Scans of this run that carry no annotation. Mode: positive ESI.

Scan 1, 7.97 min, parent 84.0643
(56.0502, 100)

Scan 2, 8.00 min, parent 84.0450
(84.0449, 100) / (56.0502, 19)

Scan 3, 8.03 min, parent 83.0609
(83.0609, 100) / (70.0431, 13) / (70.0392, 11) / (60.1228, 4) / (66.6647, 4) / (64.8637, 4)

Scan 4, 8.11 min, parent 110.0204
(87.0044, 100) / (77.9992, 16) / (96.0097, 13) / (98.0139, 10) / (110.0202, 8) / (69.0453, 7) / (72.9375, 5) / (93.0451, 3)

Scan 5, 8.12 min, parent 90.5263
(72.0814, 100) / (65.0391, 29) / (64.0849, 13)

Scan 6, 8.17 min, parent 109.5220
(87.0045, 100) / (98.0139, 30) / (96.0097, 14) / (77.9993, 13) / (74.9981, 10) / (69.0454, 5) / (71.9409, 5) / (89.0089, 5) / (72.9378, 5) / (86.0068, 3) / (69.8986, 3) / (69.9028, 3)

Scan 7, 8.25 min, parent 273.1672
(273.1671, 100) / (155.9753, 4) / (261.8854, 3) / (233.8962, 2)

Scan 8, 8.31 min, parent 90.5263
(72.0813, 100) / (71.8733, 20) / (65.0394, 11) / (83.2879, 10)

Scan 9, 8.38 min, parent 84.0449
(84.0449, 100) / (56.0502, 22) / (70.0973, 3) / (69.0580, 1)

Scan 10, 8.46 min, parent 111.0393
(88.0047, 100) / (97.0099, 61) / (78.9994, 5) / (106.0150, 3) / (100.0115, 3) / (57.9354, 2)

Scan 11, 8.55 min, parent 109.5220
(87.0045, 100) / (98.0139, 30) / (77.9992, 17) / (69.0453, 14) / (96.0097, 12) / (74.9981, 8) / (89.0087, 5) / (71.9409, 5) / (93.0451, 4) / (68.0502, 4) / (86.0065, 3) / (72.9377, 2) / (82.0656, 2)

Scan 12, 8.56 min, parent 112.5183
(89.0024, 100) / (98.0076, 56) / (90.0011, 23) / (99.0064, 13) / (101.0114, 12) / (69.0341, 8) / (79.9969, 5) / (70.0294, 4) / (59.9310, 3) / (107.0128, 3) / (110.0166, 2)

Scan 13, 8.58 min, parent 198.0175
(115.9643, 100) / (91.0546, 77) / (74.9381, 33) / (156.9907, 28) / (133.9746, 26) / (92.9483, 11) / (126.9553, 7) / (55.0549, 5) / (83.0859, 5) / (156.1741, 3) / (116.9723, 3) / (69.0705, 3) / (60.0451, 3) / (156.9657, 3) / (53.9399, 2) / (86.0605, 2) / (153.0910, 2) / (181.1003, 2) / (133.9495, 2) / (97.1018, 2)

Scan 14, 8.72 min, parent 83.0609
(83.0609, 100) / (56.0502, 39) / (69.8988, 22) / (57.9510, 3)

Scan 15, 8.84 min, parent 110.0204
(87.0045, 100) / (69.0454, 23) / (77.9992, 14) / (110.0203, 11) / (96.0097, 11) / (98.0139, 9) / (68.0501, 5) / (72.9377, 4) / (93.0451, 4) / (83.0609, 3) / (99.0138, 3) / (74.9982, 3)

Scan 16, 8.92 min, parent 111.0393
(88.0047, 100) / (97.0099, 55) / (78.9990, 5) / (70.0658, 4) / (100.0139, 3)

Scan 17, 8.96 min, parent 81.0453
(54.0346, 100) / (81.0453, 93) / (79.0549, 15)

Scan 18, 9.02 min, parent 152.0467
(111.0204, 100) / (88.0046, 84) / (97.0098, 32) / (115.9642, 30) / (133.9746, 12) / (138.9800, 8) / (78.9993, 7) / (100.0145, 7) / (116.9723, 5) / (120.0256, 4) / (110.0715, 2) / (139.9880, 2)

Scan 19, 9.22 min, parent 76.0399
(76.0399, 100) / (59.0373, 50) / (58.0295, 15) / (58.0659, 8)

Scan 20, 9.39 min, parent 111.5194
(88.0047, 100) / (89.0024, 55) / (97.0099, 54) / (98.0076, 35) / (70.0657, 9) / (100.0118, 7) / (78.9995, 3) / (57.9355, 2)

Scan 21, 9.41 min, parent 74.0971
(74.0970, 100) / (56.0502, 11) / (57.0706, 2) / (59.0737, 1) / (58.0659, 1) / (57.0343, 1) / (57.0454, 1)

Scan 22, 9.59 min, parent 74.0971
(74.0970, 100) / (56.0502, 11) / (57.0705, 1) / (58.0658, 1) / (57.0342, 1) / (59.0736, 1)

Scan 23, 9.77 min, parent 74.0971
(74.0970, 100) / (56.0502, 13) / (58.0658, 1) / (59.0737, 1) / (57.0706, 1) / (57.0343, 1)

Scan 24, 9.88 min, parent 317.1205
(317.1201, 100) / (80.9484, 18) / (115.9012, 2)

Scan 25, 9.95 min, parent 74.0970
(74.0970, 100) / (56.0502, 16) / (57.0706, 2) / (57.0342, 1) / (58.0658, 1) / (59.0736, 1)

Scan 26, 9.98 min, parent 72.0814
(72.0814, 100) / (55.0550, 20) / (57.0580, 9) / (55.0186, 3) / (56.0502, 2) / (54.0345, 1) / (70.0658, 1) / (53.0393, 1)

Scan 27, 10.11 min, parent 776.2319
(91.0578, 100) / (355.0694, 69) / (299.0612, 67) / (73.0474, 55) / (225.0428, 53) / (285.0093, 48) / (371.1006, 37) / (114.0735, 36) / (359.0279, 34) / (429.0882, 29) / (167.0555, 25) / (268.9780, 24) / (223.0639, 19) / (149.0448, 16) / (283.0307, 16) / (266.9988, 13) / (281.0515, 11) / (297.0808, 10) / (227.0224, 8) / (445.1195, 7) / (342.9962, 6) / (373.0795, 6) / (303.0204, 5) / (322.0774, 5) / (324.9866, 3) / (239.0949, 3) / (415.0360, 3) / (341.0189, 2) / (61.0111, 2) / (663.8364, 2)

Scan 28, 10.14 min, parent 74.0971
(74.0970, 100) / (56.0502, 18) / (58.0659, 1) / (57.0707, 1) / (57.0342, 1) / (59.0737, 1)

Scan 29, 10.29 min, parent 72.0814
(72.0814, 100) / (55.0550, 21) / (57.0580, 9) / (55.0186, 4) / (56.0502, 2) / (70.0657, 1) / (54.0346, 1) / (53.0393, 1)

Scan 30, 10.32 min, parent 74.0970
(74.0970, 100) / (56.0502, 16) / (58.0659, 1) / (57.0342, 1) / (59.0735, 1) / (57.0706, 1)

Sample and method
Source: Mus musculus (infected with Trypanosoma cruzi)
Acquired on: Q Exactive
Preparation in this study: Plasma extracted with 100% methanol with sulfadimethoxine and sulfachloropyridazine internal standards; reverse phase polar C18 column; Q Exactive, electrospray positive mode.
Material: blood plasma
Method: polar C18, positive mode, Q Exactive
Health: acute Chagas disease
Treatment: vehicle
Extract: methanol (100%)
Latitude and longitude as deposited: 35.19 N, 97.44 W
Study: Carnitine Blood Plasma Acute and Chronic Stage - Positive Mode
